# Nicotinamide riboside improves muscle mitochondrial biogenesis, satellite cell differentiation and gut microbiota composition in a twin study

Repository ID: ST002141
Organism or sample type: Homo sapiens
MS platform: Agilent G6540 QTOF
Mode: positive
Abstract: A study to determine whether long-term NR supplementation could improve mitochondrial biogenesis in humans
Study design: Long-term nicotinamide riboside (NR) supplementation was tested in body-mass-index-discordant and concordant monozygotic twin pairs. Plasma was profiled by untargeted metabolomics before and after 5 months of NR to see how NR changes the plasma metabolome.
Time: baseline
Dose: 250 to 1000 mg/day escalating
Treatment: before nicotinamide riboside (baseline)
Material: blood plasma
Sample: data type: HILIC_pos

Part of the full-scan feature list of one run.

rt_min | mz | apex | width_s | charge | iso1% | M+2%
8.29 | 90.935 | 6.7e2 | 3 | - | - | -
8.29 | 571.460 | 4.2e2 | 18 | - | - | -
8.30 | 195.186 | 6.6e2 | 6 | - | - | -
8.30 | 483.405 | 5.9e2 | 2 | - | - | -
8.31 | 157.170 | 4.5e2 | 8 | - | - | -
8.32 | 218.983 | 7.5e2 | 7 | - | - | -
8.32 | 600.468 | 4.3e2 | 26 | - | - | -
8.33 | 437.346 | 6.6e2 | 13 | - | - | -
8.33 | 145.986 | 6.0e2 | 27 | - | - | -
8.33 | 384.403 | 4.9e2 | 16 | - | - | -
8.33 | 103.050 | 4.4e2 | 15 | - | - | -
8.33 | 395.356 | 4.2e2 | 13 | - | - | -
8.33 | 137.070 | 4.1e2 | 16 | - | - | -
8.34 | 139.123 | 8.8e2 | 4 | - | - | -
8.35 | 165.111 | 5.8e2 | 14 | - | - | -
8.35 | 111.055 | 4.9e2 | 15 | - | - | -
8.35 | 354.930 | 4.2e2 | 7 | - | - | -
8.37 | 226.158 | 5.4e2 | 10 | - | - | -
8.37 | 538.536 | 4.2e2 | 11 | - | - | -
8.37 | 316.323 | 4.1e2 | 8 | - | - | -
8.38 | 614.482 | 7.1e2 | 7 | - | - | -
8.38 | 227.176 | 5.9e2 | 7 | - | - | -
8.38 | 123.055 | 5.4e2 | 3 | - | - | -
8.39 | 527.438 | 5.1e2 | 10 | - | - | -
8.40 | 378.981 | 1.2e3 | 3 | - | - | -
8.40 | 310.310 | 1.1e3 | 18 | - | - | -
8.41 | 152.947 | 7.6e2 | 15 | - | - | -
8.41 | 503.958 | 6.9e2 | 4 | - | - | -
8.41 | 243.288 | 5.2e2 | 21 | - | - | -
8.41 | 229.198 | 4.6e2 | 16 | - | - | -
8.42 | 384.347 | 1.0e3 | 19 | - | - | -
8.42 | 565.568 | 5.1e2 | 11 | - | - | -
8.42 | 358.368 | 5.0e2 | 23 | - | - | -
8.43 | 707.488 | 4.2e2 | 27 | - | - | -
8.44 | 214.916 | 7.1e2 | 6 | - | - | -
8.44 | 261.961 | 5.3e2 | 9 | - | - | -
8.45 | 312.362 | 5.1e2 | 14 | - | - | -
8.46 | 210.161 | 4.2e2 | 5 | - | - | -
8.46 | 350.891 | 4.1e2 | 9 | - | - | -
8.47 | 537.535 | 1.1e3 | 5 | - | - | -
8.47 | 227.174 | 7.1e2 | 14 | - | - | -
8.47 | 226.180 | 5.5e2 | 20 | - | - | -
8.48 | 177.957 | 7.3e2 | 5 | - | - | -
8.48 | 171.150 | 3.9e2 | 5 | - | - | -
8.49 | 139.050 | 4.9e2 | 6 | - | - | -
8.50 | 193.974 | 7.4e2 | 12 | - | - | -
8.50 | 369.383 | 3.9e2 | 7 | - | - | -
8.51 | 664.456 | 7.8e2 | 15 | - | - | -
8.52 | 276.196 | 1.0e3 | 15 | - | - | -
8.53 | 437.349 | 4.7e2 | 4 | - | - | -
8.53 | 165.110 | 4.3e2 | 6 | - | - | -
8.54 | 378.324 | 3.9e2 | 12 | - | - | -
8.55 | 308.294 | 4.2e2 | 5 | - | - | -
8.56 | 437.342 | 6.8e2 | 2 | - | - | -
8.57 | 212.144 | 5.7e2 | 15 | - | - | -
8.57 | 307.914 | 4.0e2 | 9 | - | - | -
8.58 | 211.002 | 5.1e2 | 26 | - | - | -
8.58 | 273.251 | 4.0e2 | 9 | - | - | -
8.60 | 218.983 | 1.2e3 | 31 | - | - | -
8.60 | 237.233 | 4.8e2 | 12 | - | - | -
8.61 | 413.266 | 5.2e2 | 24 | - | - | -
8.61 | 151.035 | 5.2e2 | 9 | - | - | -
8.61 | 282.907 | 4.8e2 | 5 | - | - | -
8.62 | 195.185 | 4.7e2 | 20 | - | - | -
8.63 | 165.113 | 4.8e2 | 2 | - | - | -
8.63 | 322.285 | 4.7e2 | 8 | - | - | -
8.64 | 336.320 | 6.5e2 | 19 | - | - | -
8.65 | 279.161 | 4.7e2 | 19 | - | - | -
8.66 | 284.294 | 8.1e2 | 34 | - | - | -
8.66 | 199.132 | 6.3e2 | 4 | - | - | -
8.66 | 380.334 | 5.8e2 | 5 | - | - | -
8.67 | 123.085 | 7.5e2 | 23 | - | - | -
8.67 | 308.294 | 4.9e2 | 19 | - | - | -
8.67 | 266.224 | 4.2e2 | 6 | - | - | -
8.68 | 496.418 | 7.8e2 | 10 | - | - | -
8.69 | 709.512 | 4.6e2 | 18 | - | - | -
8.69 | 393.291 | 4.5e2 | 10 | - | - | -
8.69 | 118.920 | 4.2e2 | 6 | - | - | -
8.70 | 214.918 | 4.9e2 | 12 | - | - | -
8.71 | 614.478 | 4.3e2 | 5 | - | - | -
8.71 | 220.934 | 4.2e2 | 3 | - | - | -
8.72 | 123.056 | 4.7e2 | 11 | - | - | -
8.72 | 137.071 | 4.4e2 | 25 | - | - | -
8.73 | 145.983 | 6.1e2 | 4 | - | - | -
8.74 | 369.383 | 3.9e2 | 3 | - | - | -
8.75 | 199.131 | 6.7e2 | 4 | - | - | -
8.75 | 272.231 | 5.1e2 | 13 | - | - | -
8.76 | 227.175 | 7.1e2 | 14 | - | - | -
8.78 | 380.336 | 7.3e2 | 6 | - | - | -
8.78 | 452.391 | 6.0e2 | 7 | - | - | -
8.79 | 152.118 | 1.0e3 | 2 | - | - | -
8.79 | 496.422 | 7.1e2 | 10 | - | - | -
8.79 | 136.930 | 5.2e2 | 12 | - | - | -
8.79 | 439.381 | 5.1e2 | 28 | - | - | -
8.80 | 675.674 | 5.4e2 | 23 | - | - | -
8.80 | 251.184 | 4.8e2 | 6 | - | - | -
8.80 | 275.931 | 4.4e2 | 7 | - | - | -
8.82 | 90.935 | 5.2e2 | 17 | - | - | -
8.82 | 166.122 | 5.1e2 | 23 | - | - | -
8.83 | 212.142 | 5.0e2 | 7 | - | - | -
8.84 | 556.441 | 6.4e2 | 42 | - | - | -
8.84 | 340.352 | 5.7e2 | 8 | - | - | -
8.84 | 243.288 | 4.5e2 | 13 | - | - | -
8.85 | 147.055 | 5.1e2 | 12 | - | - | -
8.85 | 413.265 | 4.4e2 | 23 | - | - | -
8.85 | 172.956 | 4.0e2 | 24 | - | - | -
8.85 | 271.916 | 3.9e2 | 8 | - | - | -
8.87 | 165.111 | 9.3e2 | 3 | - | - | -
8.87 | 419.313 | 4.0e2 | 7 | - | - | -
8.88 | 364.340 | 5.5e2 | 4 | - | - | -
8.88 | 211.002 | 5.0e2 | 9 | - | - | -
8.88 | 151.035 | 3.9e2 | 12 | - | - | -
8.89 | 322.285 | 4.9e2 | 8 | - | - | -
8.89 | 565.566 | 4.6e2 | 21 | - | - | -
8.89 | 111.055 | 3.9e2 | 15 | - | - | -
8.90 | 199.144 | 4.9e2 | 8 | - | - | -
8.91 | 325.202 | 4.6e2 | 10 | - | - | -
8.91 | 377.324 | 4.2e2 | 5 | - | - | -
8.91 | 214.180 | 3.9e2 | 10 | - | - | -
8.92 | 199.130 | 7.1e2 | 15 | - | - | -
8.93 | 244.191 | 9.5e2 | 40 | - | - | -
8.93 | 203.062 | 7.2e2 | 4 | - | - | -
8.93 | 139.049 | 5.9e2 | 3 | - | - | -
8.93 | 226.180 | 5.7e2 | 4 | - | - | -
8.93 | 483.407 | 4.9e2 | 25 | - | - | -
8.94 | 336.324 | 7.8e2 | 12 | - | - | -
8.94 | 145.985 | 5.3e2 | 13 | - | - | -
8.94 | 395.357 | 4.5e2 | 12 | - | - | -
8.95 | 141.958 | 1.2e3 | 8 | - | - | -
8.95 | 225.132 | 6.8e2 | 27 | - | - | -
8.95 | 255.945 | 6.5e2 | 10 | - | - | -
8.95 | 527.433 | 4.7e2 | 30 | - | - | -
8.96 | 350.328 | 6.3e2 | 8 | - | - | -
8.97 | 275.933 | 5.9e2 | 13 | - | - | -
8.98 | 316.320 | 4.9e2 | 34 | - | - | -
8.98 | 702.528 | 3.9e2 | 5 | - | - | -
8.99 | 243.287 | 4.7e2 | 8 | - | - | -
9.00 | 708.510 | 6.9e2 | 6 | - | - | -
9.00 | 203.065 | 4.1e2 | 3 | - | - | -
9.01 | 123.055 | 6.6e2 | 4 | - | - | -
9.02 | 322.287 | 4.3e2 | 9 | - | - | -
9.03 | 408.364 | 4.9e2 | 4 | - | - | -
9.04 | 380.336 | 6.7e2 | 16 | - | - | -
9.04 | 168.124 | 6.0e2 | 13 | - | - | -
9.04 | 266.223 | 4.7e2 | 12 | - | - | -
9.04 | 527.440 | 4.1e2 | 6 | - | - | -
9.04 | 378.323 | 4.1e2 | 7 | - | - | -
9.05 | 428.338 | 6.0e2 | 40 | - | - | -
9.05 | 308.293 | 5.5e2 | 7 | - | - | -
9.05 | 708.513 | 4.5e2 | 11 | - | - | -
9.06 | 452.395 | 8.4e2 | 28 | - | - | -
9.06 | 437.350 | 6.5e2 | 4 | - | - | -
9.06 | 226.158 | 5.8e2 | 6 | - | - | -
9.06 | 496.419 | 5.3e2 | 16 | - | - | -
9.07 | 152.947 | 5.0e2 | 7 | - | - | -
9.07 | 540.448 | 4.9e2 | 6 | - | - | -
9.08 | 243.286 | 5.5e2 | 2 | - | - | -
9.08 | 148.110 | 4.5e2 | 6 | - | - | -
9.08 | 658.509 | 4.3e2 | 16 | - | - | -
9.09 | 208.133 | 8.3e2 | 5 | - | - | -
9.09 | 336.326 | 7.8e2 | 5 | - | - | -
9.09 | 212.142 | 5.2e2 | 7 | - | - | -
9.09 | 111.055 | 4.3e2 | 16 | - | - | -
9.09 | 211.001 | 4.3e2 | 6 | - | - | -
9.10 | 195.185 | 5.5e2 | 13 | - | - | -
9.10 | 203.062 | 3.9e2 | 4 | - | - | -
9.11 | 419.314 | 4.4e2 | 9 | - | - | -
9.12 | 325.201 | 4.6e2 | 7 | - | - | -
9.12 | 483.406 | 3.9e2 | 9 | - | - | -
9.14 | 237.230 | 6.8e2 | 6 | - | - | -
9.16 | 437.347 | 7.0e2 | 21 | - | - | -
9.17 | 103.050 | 7.8e2 | 2 | - | - | -
9.17 | 123.084 | 6.8e2 | 10 | - | - | -
9.17 | 124.039 | 3.9e2 | 10 | - | - | -
9.18 | 212.146 | 5.1e2 | 6 | - | - | -
9.18 | 239.082 | 4.9e2 | 15 | - | - | -
9.18 | 229.196 | 4.8e2 | 16 | - | - | -
9.18 | 322.281 | 4.4e2 | 6 | - | - | -
9.20 | 137.071 | 6.1e2 | 4 | - | - | -
9.22 | 123.054 | 4.3e2 | 9 | - | - | -
9.22 | 358.368 | 4.1e2 | 40 | - | - | -
9.22 | 157.134 | 3.9e2 | 10 | - | - | -
9.23 | 276.196 | 7.9e2 | 32 | - | - | -
9.23 | 336.324 | 6.6e2 | 13 | - | - | -
9.23 | 483.403 | 4.2e2 | 7 | - | - | -
9.24 | 182.137 | 4.0e2 | 5 | - | - | -
9.25 | 227.155 | 4.7e2 | 5 | - | - | -
9.26 | 195.184 | 3.9e2 | 12 | - | - | -
9.27 | 380.334 | 5.8e2 | 13 | - | - | -
9.28 | 199.131 | 6.6e2 | 10 | - | - | -
9.28 | 227.175 | 6.6e2 | 22 | - | - | -
9.28 | 172.955 | 5.7e2 | 8 | - | - | -
9.29 | 141.959 | 9.9e2 | 7 | - | - | -
9.29 | 708.507 | 6.1e2 | 18 | - | - | -
9.29 | 261.933 | 3.9e2 | 6 | - | - | -
9.30 | 468.388 | 7.7e2 | 22 | - | - | -
9.30 | 512.415 | 7.0e2 | 13 | - | - | -
9.32 | 129.102 | 7.4e2 | 14 | - | - | -
9.32 | 218.985 | 7.0e2 | 4 | - | - | -
9.32 | 211.002 | 4.3e2 | 10 | - | - | -
